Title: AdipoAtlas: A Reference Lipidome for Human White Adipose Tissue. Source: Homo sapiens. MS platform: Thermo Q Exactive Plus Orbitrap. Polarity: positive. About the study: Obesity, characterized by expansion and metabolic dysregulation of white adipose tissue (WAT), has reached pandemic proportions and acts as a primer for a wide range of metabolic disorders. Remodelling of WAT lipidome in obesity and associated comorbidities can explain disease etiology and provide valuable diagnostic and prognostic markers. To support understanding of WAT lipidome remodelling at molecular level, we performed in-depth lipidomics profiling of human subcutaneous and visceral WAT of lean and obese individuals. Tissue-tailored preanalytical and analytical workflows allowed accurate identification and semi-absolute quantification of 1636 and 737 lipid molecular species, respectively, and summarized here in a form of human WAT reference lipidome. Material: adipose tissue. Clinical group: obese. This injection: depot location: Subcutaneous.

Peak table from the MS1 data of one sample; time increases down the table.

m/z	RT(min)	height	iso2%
877.716	23.37	1.1e6	-
946.785	23.37	1.0e6	-
868.738	23.37	8.2e5	-
807.726	23.37	8.0e5	-
832.738	23.40	1.4e6	20
837.694	23.40	6.4e5	-
947.789	23.40	5.9e5	-
102.092	23.41	2.3e6	-
920.769	23.41	2.2e6	-
926.728	23.41	6.9e5	-
226.951	23.42	3.0e6	-
114.092	23.43	1.6e6	-
925.725	23.43	1.1e6	-
214.085	23.45	1.9e6	-
214.095	23.45	1.8e6	-
159.011	23.46	3.1e6	-
114.092	23.46	1.6e6	-
159.030	23.46	1.4e6	-
160.023	23.46	9.0e5	-
858.754	23.47	1.1e6	-
705.582	23.50	6.4e5	-
215.089	23.50	2.1e6	-
118.065	23.50	1.6e6	-
226.951	23.51	2.4e6	-
884.769	23.51	6.5e5	20
700.627	23.52	2.1e6	12
859.757	23.53	7.1e5	-
141.000	23.54	5.9e6	-
927.741	23.56	1.8e6	27
841.668	23.56	1.3e6	16
949.804	23.56	8.7e5	-
218.084	23.56	7.8e5	-
101.079	23.56	6.6e5	-
102.092	23.56	3.2e6	-
799.678	23.56	3.0e6	20
523.472	23.56	6.4e5	-
159.030	23.58	1.3e6	-
159.011	23.59	3.0e6	-
158.154	23.59	7.3e5	-
214.084	23.60	1.9e6	-
100.076	23.62	6.1e6	-
768.707	23.62	4.7e6	16
868.687	23.62	8.6e5	-
849.763	23.67	3.1e6	-
867.683	23.67	1.3e6	-
160.023	23.69	8.9e5	-
920.718	23.72	6.3e5	-
118.065	23.74	1.8e6	-
144.982	23.75	2.1e6	-
903.740	23.75	5.7e6	20
875.779	23.75	2.9e6	-
919.715	23.75	8.8e5	-
893.699	23.78	1.8e6	-
159.011	23.79	3.1e6	-
114.092	23.79	1.3e6	-
141.000	23.81	5.3e6	-
102.092	23.82	3.9e6	-
948.801	23.82	1.4e6	-
922.785	23.83	5.7e6	-
928.744	23.83	9.9e5	-
834.754	23.84	5.8e6	17
927.740	23.86	1.7e6	-
141.000	23.87	5.5e6	-
102.092	23.88	2.4e6	-
114.092	23.88	1.4e6	-
141.000	23.89	5.0e6	-
886.785	23.89	3.0e6	20
149.023	23.89	2.4e6	-
839.709	23.89	1.2e6	22
808.738	23.90	3.1e6	-
118.065	23.90	1.7e6	-
896.769	23.90	1.3e6	-
813.694	23.90	7.6e5	-
782.723	23.90	6.7e5	-
865.725	23.91	1.7e6	19
891.741	23.91	7.1e5	21
226.951	23.92	2.4e6	-
223.096	23.92	1.3e6	-
171.149	23.93	7.8e5	-
159.011	23.94	3.2e6	-
144.982	23.94	2.3e6	-
929.756	23.96	3.6e6	-
950.816	23.96	2.4e6	23
955.772	23.96	8.8e5	22
149.023	23.97	2.3e6	-
945.730	23.97	6.7e5	-
141.000	23.98	6.0e6	-
159.011	23.98	3.1e6	-
177.055	23.98	2.7e6	-
114.092	23.98	1.4e6	-
102.092	23.99	3.9e6	-
930.759	23.99	2.4e6	8
141.000	24.01	5.8e6	-
160.023	24.01	9.0e5	-
118.065	24.01	1.9e6	-
159.030	24.03	1.1e6	-
189.097	24.03	6.3e5	-
118.065	24.04	1.9e6	-
214.084	24.06	1.7e6	-
869.699	24.07	1.5e6	20
114.092	24.07	1.1e6	-
848.727	24.07	6.1e5	-
141.000	24.09	5.4e6	-
214.095	24.09	1.9e6	-
100.199	24.09	1.2e6	-
232.120	24.09	1.1e6	-
160.023	24.09	9.7e5	-
100.087	24.09	7.9e5	-
159.030	24.10	1.3e6	-
100.088	24.12	3.3e6	-
575.503	24.12	9.3e5	-
100.087	24.13	3.1e6	-
100.199	24.13	2.1e6	-
549.487	24.13	1.1e6	-
874.828	24.13	7.1e5	-
215.095	24.14	7.2e5	-
921.731	24.16	6.6e5	-
100.088	24.17	3.9e6	-
100.199	24.17	2.5e6	-
523.472	24.17	7.5e5	-
100.311	24.17	6.7e5	-
827.709	24.18	3.0e6	18
100.198	24.18	9.1e5	-
875.744	24.18	6.0e5	-
905.756	24.19	5.7e6	19
601.519	24.19	8.5e5	-
577.519	24.19	6.4e5	-
218.694	24.19	5.9e5	-
882.750	24.20	5.8e5	-
141.000	24.20	4.8e6	-
159.011	24.20	2.7e6	-
214.095	24.21	1.3e6	-
102.092	24.23	3.5e6	-
895.714	24.23	2.3e6	19
874.741	24.23	1.1e6	-
947.727	24.23	8.5e5	31
801.694	24.23	6.7e5	-
926.816	24.24	5.8e6	-
141.000	24.24	5.8e6	-
144.982	24.24	1.8e6	-
214.084	24.26	1.9e6	-
928.823	24.26	1.2e6	-
214.095	24.27	1.6e6	-
141.000	24.29	5.6e6	-
159.030	24.29	1.2e6	-
144.982	24.30	2.1e6	-
159.011	24.31	3.1e6	-
102.092	24.31	3.0e6	-
226.951	24.33	2.3e6	-
144.982	24.33	2.4e6	-
114.092	24.35	1.3e6	-
118.065	24.36	1.7e6	-
214.095	24.36	1.6e6	-
888.801	24.37	4.6e6	19
102.092	24.37	3.3e6	-
952.832	24.37	1.7e6	-
214.084	24.39	1.9e6	-
145.017	24.39	7.0e5	-
953.836	24.40	1.1e6	-
867.741	24.42	3.1e6	18
893.756	24.42	1.2e6	-
883.715	24.42	6.0e5	15
836.770	24.45	5.7e6	16
931.772	24.45	2.0e6	-
841.725	24.45	1.8e6	-
914.816	24.45	6.7e5	-
118.065	24.45	1.7e6	-
141.000	24.47	6.1e6	-
159.011	24.47	3.2e6	-
226.951	24.47	2.8e6	-
236.071	24.47	1.8e6	5
217.089	24.47	1.5e6	-
114.092	24.47	1.4e6	-
149.023	24.48	2.4e6	-
144.982	24.48	2.3e6	51
102.092	24.49	2.5e6	-
216.923	24.49	7.2e5	-
223.096	24.50	1.3e6	-
214.095	24.51	1.5e6	-
810.754	24.51	8.6e5	-
149.023	24.52	2.4e6	-
226.951	24.52	2.8e6	-
102.092	24.53	2.4e6	-
121.123	24.53	2.0e6	-
101.079	24.53	7.7e5	-
158.964	24.55	8.0e5	-
159.011	24.56	3.3e6	-
114.092	24.56	1.4e6	-
217.089	24.57	1.3e6	-
223.096	24.57	1.3e6	-
232.119	24.57	1.0e6	-
923.745	24.58	2.2e6	18
102.092	24.60	3.0e6	-
144.982	24.61	2.1e6	-
215.087	24.63	1.1e6	-
215.089	24.64	2.1e6	-
159.011	24.65	3.0e6	-
149.023	24.66	1.8e6	-
160.023	24.66	8.5e5	-
100.535	24.67	8.3e5	-
100.312	24.68	4.3e6	-
159.011	24.68	2.9e6	-
100.423	24.68	2.7e6	-
100.311	24.68	1.9e6	-
100.422	24.68	1.1e6	-
876.840	24.68	1.0e6	-
149.023	24.69	1.8e6	-
603.534	24.69	1.4e6	19
928.832	24.70	4.3e6	-
121.122	24.70	1.7e6	-
876.756	24.71	1.2e6	17
214.084	24.71	1.6e6	-
883.763	24.73	2.5e6	-
875.789	24.73	1.2e6	-
848.769	24.73	8.2e5	-
121.122	24.75	1.7e6	-
949.743	24.75	1.0e6	-
219.198	24.75	5.9e5	-
577.519	24.76	2.4e6	8
897.730	24.76	2.3e6	19
930.838	24.76	1.0e6	-
141.000	24.77	5.3e6	-
159.011	24.77	3.2e6	-
144.982	24.78	2.4e6	-
874.785	24.82	1.5e6	-
848.770	24.82	9.2e5	-
159.011	24.84	3.0e6	-
871.714	24.84	8.8e5	23
855.740	24.84	5.7e6	15
827.779	24.84	2.1e6	15
551.503	24.84	7.9e5	11
177.055	24.85	2.5e6	-
171.149	24.86	8.0e5	-
214.084	24.87	1.9e6	-
214.096	24.88	1.3e6	-
159.011	24.89	2.9e6	-
118.065	24.90	1.7e6	-
223.096	24.90	1.3e6	-
144.982	24.90	2.7e6	-
214.084	24.90	1.6e6	-
829.725	24.90	1.2e6	17
146.980	24.90	1.1e6	-
149.024	24.92	2.5e6	-
102.092	24.93	3.1e6	-
874.785	24.93	9.0e5	-
160.023	24.93	8.6e5	-
848.770	24.93	6.7e5	-
170.066	24.96	7.2e5	-
121.123	24.96	1.9e6	-
114.092	24.96	1.5e6	-
214.085	24.97	1.6e6	-
160.023	24.98	8.2e5	-
145.017	24.98	7.3e5	-
118.065	24.99	1.7e6	-
196.170	25.00	6.0e5	-
916.832	25.02	9.4e5	-
892.823	25.02	7.4e5	-
223.096	25.03	1.4e6	-
159.011	25.03	3.3e6	-
118.065	25.03	1.7e6	-
146.980	25.03	1.2e6	-
189.097	25.03	7.9e5	-
149.023	25.04	2.5e6	-
102.092	25.05	2.9e6	-
895.772	25.05	1.5e6	-
890.817	25.06	3.2e6	-
212.074	25.07	2.4e6	-
214.085	25.08	1.9e6	-
146.980	25.08	1.2e6	-
118.065	25.09	1.7e6	-
141.000	25.10	5.8e6	-
149.023	25.11	2.5e6	-
226.951	25.13	3.4e6	-
118.065	25.13	1.6e6	-
864.801	25.14	1.8e6	-
869.756	25.14	1.0e6	17
102.092	25.15	5.8e6	-
874.786	25.15	1.4e6	-
848.770	25.15	8.7e5	-
214.085	25.16	2.2e6	-
141.000	25.17	5.9e6	-
114.092	25.18	1.4e6	-
199.189	25.19	1.4e6	-
149.023	25.20	2.6e6	-
118.065	25.21	1.6e6	-
223.096	25.21	1.4e6	-
232.120	25.21	1.2e6	-
159.011	25.23	3.2e6	-
158.964	25.23	8.6e5	-
226.951	25.25	3.4e6	-
158.154	25.25	8.3e5	-
214.096	25.27	1.7e6	-
223.096	25.27	1.4e6	-
214.085	25.28	2.0e6	-
146.980	25.28	1.3e6	-
930.848	25.29	4.1e6	22
935.803	25.29	1.8e6	-
144.982	25.30	2.8e6	-
141.000	25.31	5.7e6	-
214.085	25.32	2.4e6	-
159.030	25.34	1.3e6	-
160.023	25.34	9.7e5	-
102.092	25.35	3.3e6	-
171.149	25.35	7.8e5	-
159.011	25.37	3.2e6	-
226.951	25.37	3.1e6	-
925.761	25.39	1.6e6	-
146.980	25.40	1.2e6	-
149.023	25.41	2.5e6	-
102.092	25.41	1.9e6	-
223.096	25.41	1.3e6	-
125.986	25.41	6.5e5	-
141.000	25.41	5.9e6	-
177.055	25.41	2.8e6	-
159.011	25.42	3.3e6	-
100.536	25.43	1.0e6	-
100.647	25.43	6.4e5	-
102.092	25.44	3.6e6	-
118.065	25.44	1.8e6	-
876.801	25.44	7.2e5	-
149.023	25.45	2.5e6	-
144.982	25.46	2.6e6	-
100.076	25.48	6.0e6	-
214.085	25.48	1.7e6	-
146.980	25.48	1.3e6	-
160.023	25.48	9.2e5	-
223.096	25.49	1.3e6	-
102.092	25.51	3.3e6	-
876.801	25.51	9.5e5	-
883.772	25.52	4.4e6	23
899.746	25.52	1.1e6	-
149.023	25.54	2.5e6	-
118.065	25.54	1.9e6	-
214.085	25.54	1.7e6	-
900.749	25.54	6.6e5	-
223.096	25.57	1.3e6	-
141.000	25.58	5.7e6	-
118.065	25.59	1.8e6	-
170.066	25.59	7.3e5	-
121.123	25.62	1.8e6	-
199.189	25.62	1.8e6	-
114.092	25.62	1.4e6	-
852.801	25.63	1.9e6	16
857.756	25.63	9.4e5	20
160.023	25.64	8.4e5	-
114.092	25.67	1.3e6	-
144.982	25.68	2.9e6	-
223.096	25.68	1.5e6	-
159.011	25.70	3.4e6	-
141.000	25.71	6.0e6	-
146.980	25.71	1.4e6	-
214.095	25.72	1.5e6	-
223.096	25.73	1.5e6	-
102.092	25.73	3.4e6	-
149.023	25.74	2.6e6	-
159.030	25.74	1.4e6	-
160.023	25.75	9.1e5	-
171.149	25.75	7.7e5	-
118.065	25.76	1.6e6	-
114.092	25.78	1.3e6	-
214.085	25.79	2.1e6	-
144.982	25.79	2.9e6	-
118.065	25.81	1.7e6	-
226.951	25.82	3.7e6	-
145.017	25.85	7.3e5	-
102.092	25.86	2.4e6	-
146.980	25.86	1.4e6	-
159.011	25.86	3.2e6	-
144.982	25.86	2.8e6	-
223.096	25.86	1.4e6	-
171.149	25.86	8.3e5	-
214.095	25.88	1.8e6	-
118.065	25.88	1.6e6	-
145.017	25.88	8.1e5	-
159.011	25.89	3.2e6	-
114.092	25.89	1.4e6	-
177.055	25.92	2.9e6	-
102.092	25.92	2.5e6	-
141.000	25.93	6.0e6	-
149.023	25.93	2.7e6	-
212.074	25.93	2.6e6	-
118.065	25.97	1.6e6	-
144.982	25.98	2.9e6	-
223.096	25.99	1.5e6	-
146.980	25.99	1.4e6	-
158.964	25.99	9.1e5	-
121.123	25.99	1.8e6	-
114.092	25.99	1.5e6	-
144.982	26.00	2.9e6	-
102.092	26.00	1.7e6	-
118.065	26.00	1.6e6	-
226.951	26.01	3.7e6	-
118.065	26.04	1.7e6	-
149.023	26.05	2.4e6	-
214.085	26.05	2.3e6	-
102.092	26.06	3.4e6	-
114.092	26.06	1.4e6	-
141.000	26.08	5.9e6	-
125.986	26.10	8.1e5	-
159.011	26.11	3.3e6	-
